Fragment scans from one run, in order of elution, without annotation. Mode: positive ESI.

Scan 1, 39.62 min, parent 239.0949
strong (>30%): 222.162 57.016 91.030 72.941 195.093
medium (5-30%): 152.042 158.149 96.945 180.147 120.971 95.026 139.038 88.929 68.961

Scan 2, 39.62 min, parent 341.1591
strong (>30%): 99.070 72.982 91.070
medium (5-30%): 325.027 54.928 56.965 81.004 85.062 95.031 97.052 71.017
weak (<5%): 225.072 66.961 323.104

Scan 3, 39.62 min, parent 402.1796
strong (>30%): 99.028 226.056 225.054 296.103 240.047 222.011 239.017 100.062
medium (5-30%): 171.118 300.051 221.159 148.970 314.227 295.038

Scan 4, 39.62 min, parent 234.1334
strong (>30%): 217.076 155.037 173.102 111.057
medium (5-30%): 199.057 56.972 101.032 83.022 71.034 54.987 89.100 42.912 99.009 177.995

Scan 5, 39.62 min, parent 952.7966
strong (>30%): 723.546 601.707 782.507 202.987 821.355 651.421 622.809 246.035 670.711 95.127 356.065 111.139 916.734 473.336

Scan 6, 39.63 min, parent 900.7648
strong (>30%): 73.934 601.498 184.041
medium (5-30%): 602.587 603.665 604.644 600.514 595.535 599.593 313.036 598.454 135.034 179.057 133.171

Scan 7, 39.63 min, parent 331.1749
strong (>30%): 99.005 331.171
medium (5-30%): 56.913 313.272 91.095 71.051 108.048 94.950 55.026 228.952 257.222 271.200 123.144 83.032

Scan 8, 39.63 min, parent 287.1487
strong (>30%): 99.037 68.999 111.108
medium (5-30%): 160.972 123.046 269.260 80.988 227.089 163.093 135.060 62.906 268.958 149.031 124.978

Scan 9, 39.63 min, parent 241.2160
strong (>30%): 56.961 69.044 54.969 185.104 81.101 105.014 97.074 95.018 199.030 138.998 125.044
medium (5-30%): 85.058 109.069 70.940

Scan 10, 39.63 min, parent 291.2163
strong (>30%): 121.016 273.130 56.944 196.967 104.949 123.102 58.956
medium (5-30%): 95.107 135.132 109.077 179.086 82.996 151.093 245.245

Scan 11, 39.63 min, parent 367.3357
strong (>30%): 197.039
medium (5-30%): 58.998 56.928 159.128 95.112 147.029 83.076 123.109 121.002
weak (<5%): 161.104 109.081 226.056 135.083 85.012

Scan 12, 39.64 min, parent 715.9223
strong (>30%): 511.989 427.849 469.814 385.765 579.972 607.013 592.943 515.736 384.797 357.728 426.826
medium (5-30%): 442.843 516.159 564.762

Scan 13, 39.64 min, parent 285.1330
strong (>30%): 144.096 142.098 56.983 143.040 99.035 88.088 269.001 54.952
medium (5-30%): 62.945 267.138 71.083 85.021 69.011 109.019

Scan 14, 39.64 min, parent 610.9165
strong (>30%): 356.101 355.104 511.057
medium (5-30%): 299.134 426.898 468.924 72.961 240.108 514.811 220.965 286.042 149.051 239.082 285.028

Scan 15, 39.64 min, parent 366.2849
strong (>30%): 56.946 101.016 88.055 97.061 58.892 157.031 68.967 95.087
medium (5-30%): 160.016 240.118 71.005 100.078 349.130 331.208

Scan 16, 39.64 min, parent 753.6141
strong (>30%): 184.092
medium (5-30%): 185.024 186.033
weak (<5%): 86.076 570.497

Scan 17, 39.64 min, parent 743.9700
strong (>30%): 538.909 620.923 511.847 496.866 454.740 412.827
medium (5-30%): 184.168 427.741 469.661 578.899 400.755 399.715 470.156 620.269

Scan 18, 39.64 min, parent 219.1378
strong (>30%): 100.073 156.052
medium (5-30%): 112.049 111.028 174.156 83.946 101.115 55.002 83.080 134.103 173.120 69.065 154.958 55.963

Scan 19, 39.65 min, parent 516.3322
strong (>30%): 102.113 355.391
medium (5-30%): 119.145 327.229 415.153 127.075 85.099 88.052 132.998
weak (<5%): 56.935 120.953 172.837 271.215 109.030

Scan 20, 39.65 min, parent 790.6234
strong (>30%): 184.087
medium (5-30%): 185.002 790.634 186.177 731.576 86.028
weak (<5%): 607.463

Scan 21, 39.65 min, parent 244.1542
strong (>30%): 83.023 54.975
medium (5-30%): 73.063 159.927 215.934 225.988 112.061 69.003
weak (<5%): 152.913 57.015 188.139 84.986 132.049 141.033

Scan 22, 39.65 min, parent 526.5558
strong (>30%): 257.204 400.740 100.099
medium (5-30%): 285.291 356.761 102.117 372.946 229.240 88.930 183.969 384.671 371.920 70.996 133.143

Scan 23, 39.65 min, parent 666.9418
strong (>30%): 542.928 624.924 369.408 500.775 515.750 473.725 458.832
medium (5-30%): 416.895 388.750 358.922 514.770 431.853 528.892 530.037

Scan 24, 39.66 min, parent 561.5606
strong (>30%): 83.114 97.085 219.210 111.119 71.062 237.065 149.101 121.055 122.991 85.078 69.048 135.169 80.878 125.118

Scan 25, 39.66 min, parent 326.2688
strong (>30%): 58.994 241.966 71.043 121.149 57.026 88.068
medium (5-30%): 183.084 117.155 165.059 85.085 88.958 68.969 309.266 175.027

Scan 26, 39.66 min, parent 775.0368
strong (>30%): 315.350 314.327
medium (5-30%): 509.862 541.888 714.978 467.908 425.950 513.884 577.969 482.783 383.839 604.963 183.951 591.074

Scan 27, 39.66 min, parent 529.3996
strong (>30%): 184.006 104.096
medium (5-30%): 511.460 102.073 86.056
weak (<5%): 103.137 60.009 346.276

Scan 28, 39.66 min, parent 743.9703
strong (>30%): 184.087 621.807 540.059 539.753
medium (5-30%): 512.885 511.867 413.849 513.297 428.712 412.470 470.864 469.860 455.674 483.844

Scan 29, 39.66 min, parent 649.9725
strong (>30%): 549.992
medium (5-30%): 522.972 508.003 423.815 480.790 465.792 466.095 397.379 581.892 357.891 455.858 484.150 483.814 281.898

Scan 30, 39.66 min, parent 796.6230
strong (>30%): 184.051
medium (5-30%): 185.082
weak (<5%): 86.077 673.713 614.486 541.546

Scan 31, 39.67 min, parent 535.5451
strong (>30%): 97.053 109.040 95.036 71.095 83.043 265.201 149.037 57.028 111.105 121.058 247.187 69.057 107.135 81.082

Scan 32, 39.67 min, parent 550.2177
strong (>30%): 384.739 426.835 468.855
medium (5-30%): 356.822 510.955 239.068 240.081 356.106 221.041 241.067 225.014
weak (<5%): 222.887 227.148 167.040

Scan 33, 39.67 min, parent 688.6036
strong (>30%): 367.369 688.606
medium (5-30%): 147.077 175.085 135.008 160.959 149.118 94.998 137.147 109.012 123.074 80.995 576.873 259.168

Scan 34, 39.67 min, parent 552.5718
strong (>30%): 384.734 496.279 426.681 468.865
medium (5-30%): 239.137 440.135 241.057 356.687 220.997 371.055 223.066 427.130 298.915 83.056

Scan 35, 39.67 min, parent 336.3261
strong (>30%): 319.287 94.986 151.024 66.982 109.144 149.936 88.930 301.142 80.981 68.989 137.045 97.106 124.988 149.053

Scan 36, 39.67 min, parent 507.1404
strong (>30%): 381.887 123.102
medium (5-30%): 123.974 354.088 353.702 465.863 411.946 479.874 381.403 395.737 490.298 368.007 315.091 469.029

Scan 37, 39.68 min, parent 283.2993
strong (>30%): 141.997 88.106
medium (5-30%): 54.990

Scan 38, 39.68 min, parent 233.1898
strong (>30%): 56.951 177.092 105.033 215.094
medium (5-30%): 135.095 205.056 107.139 159.055 191.080 145.012 121.080 95.090 148.979 67.028

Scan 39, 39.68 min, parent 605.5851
strong (>30%): 571.615 300.168 347.368 346.246 299.316
medium (5-30%): 81.017 225.173 83.029 588.726 97.094 522.738 514.853 515.159 108.973

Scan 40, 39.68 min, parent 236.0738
strong (>30%): 219.029 140.967 95.089 180.038 57.004
medium (5-30%): 104.073 179.185 55.976 57.989 135.070 218.133 104.966 77.031 208.255

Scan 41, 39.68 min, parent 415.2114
strong (>30%): 119.077 120.024
medium (5-30%): 345.818 91.094 74.047
weak (<5%): 72.987 398.375 255.070 84.958 216.041 134.065 129.086 151.116 111.119

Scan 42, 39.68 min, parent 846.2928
strong (>30%): 239.146 225.020 295.122 221.062 298.984
medium (5-30%): 286.283 549.447 184.009 369.035 167.053 73.026 149.023 573.469 550.437

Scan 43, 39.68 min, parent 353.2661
strong (>30%): 56.938 335.184 83.103 69.023 111.131 97.071 100.088 109.136 71.077
medium (5-30%): 311.112 293.021 254.981 283.131 100.911

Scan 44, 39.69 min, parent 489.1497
strong (>30%): 105.066 411.157 123.050
medium (5-30%): 418.985 119.103 401.190 393.148 418.026 358.814 377.170 433.364 74.062 412.485 166.886

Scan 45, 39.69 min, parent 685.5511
strong (>30%): 570.556 685.560
medium (5-30%): 358.995 360.139 355.217 149.066 285.057 81.101 82.998 97.060
weak (<5%): 430.106 429.209 238.099 284.284

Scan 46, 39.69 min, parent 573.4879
strong (>30%): 95.071 81.078 121.012 135.046 109.083 82.950 123.139 97.125 66.977
medium (5-30%): 149.095 133.090 69.018 107.018 79.047

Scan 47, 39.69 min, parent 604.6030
strong (>30%): 604.601 264.289
medium (5-30%): 429.878 69.037 83.077 471.898 414.367 456.959 121.025 81.018 109.020 415.105 66.918 97.034

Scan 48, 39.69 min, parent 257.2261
strong (>30%): 57.004 183.090 69.059 108.054 70.973 133.087 201.160
medium (5-30%): 80.922 95.043 142.007 229.203 175.114 103.126 89.005

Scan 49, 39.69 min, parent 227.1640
strong (>30%): 54.991 83.028
medium (5-30%): 73.046
weak (<5%): 100.090 209.159 56.994 95.105 107.072 109.057 69.001 120.993

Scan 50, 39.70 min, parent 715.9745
strong (>30%): 512.851 386.740 428.761 523.832 581.028 608.069 544.880 470.746 358.892
medium (5-30%): 401.711 485.751 495.787 516.822 565.927

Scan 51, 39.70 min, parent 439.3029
strong (>30%): 383.187 327.117
medium (5-30%): 379.300 56.971 120.932 345.093
weak (<5%): 85.107 71.029 89.090 94.938 403.347 99.987 385.337 81.040

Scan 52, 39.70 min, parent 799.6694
strong (>30%): 184.023
medium (5-30%): 184.989 86.053
weak (<5%): 599.701 729.205 264.154 425.765

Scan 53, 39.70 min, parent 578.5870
strong (>30%): 97.096 237.241 219.080 95.048 69.022 536.916 83.107 111.143 81.088 494.830 85.023
medium (5-30%): 109.150 70.968 123.089

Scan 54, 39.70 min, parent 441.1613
strong (>30%): 99.024 352.085 356.652
medium (5-30%): 381.298 370.715 159.027 95.020 315.191 180.996 108.964 153.166 354.858 357.208
weak (<5%): 398.670

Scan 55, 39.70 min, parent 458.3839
strong (>30%): 127.110 308.107 88.107 202.962
medium (5-30%): 181.158 102.055 185.056 199.118 152.926 74.022 133.151 315.351 70.936 139.043

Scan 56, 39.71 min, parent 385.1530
strong (>30%): 226.988 225.069 223.096 241.070 359.050 149.027
medium (5-30%): 167.093 226.070 300.878 221.055 239.055 91.011 297.112 73.033

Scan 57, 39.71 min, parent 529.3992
strong (>30%): 184.040 104.065 512.385 369.289 184.995
medium (5-30%): 86.032 126.995 525.924
weak (<5%): 122.988 116.941 451.192 355.124 426.702 374.131

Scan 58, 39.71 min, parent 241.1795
strong (>30%): 56.936 68.965 83.067 54.915 223.010 109.095 105.079 97.018 95.120 185.197 81.083 199.008 123.106 181.047

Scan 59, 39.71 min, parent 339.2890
strong (>30%): 56.978 97.112 83.057 68.992 95.021 304.316 80.993 283.083 322.326 110.960 135.114 54.941 124.980 85.014

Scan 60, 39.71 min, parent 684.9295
strong (>30%): 358.879 359.944 430.217 356.136 518.716 355.017 553.007 510.902 429.097 429.808 476.790
medium (5-30%): 519.066 225.098 411.445

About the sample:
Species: Homo sapiens
Instrument: Orbitrap Eclipse
Study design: Lipidomics of NIST SRM 1950 reference plasma was used to test a capillary LC/nanoelectrospray method on an Orbitrap Tribrid instrument. MS/MS acquisition in the Orbitrap analyzer was compared with acquisition in the quadrupole linear ion trap (QLT), each in triplicate.
Run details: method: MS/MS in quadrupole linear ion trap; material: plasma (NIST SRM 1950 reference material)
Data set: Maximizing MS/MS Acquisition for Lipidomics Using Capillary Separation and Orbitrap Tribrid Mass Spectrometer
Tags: lipidomics, nanoLC, tribrid instrument
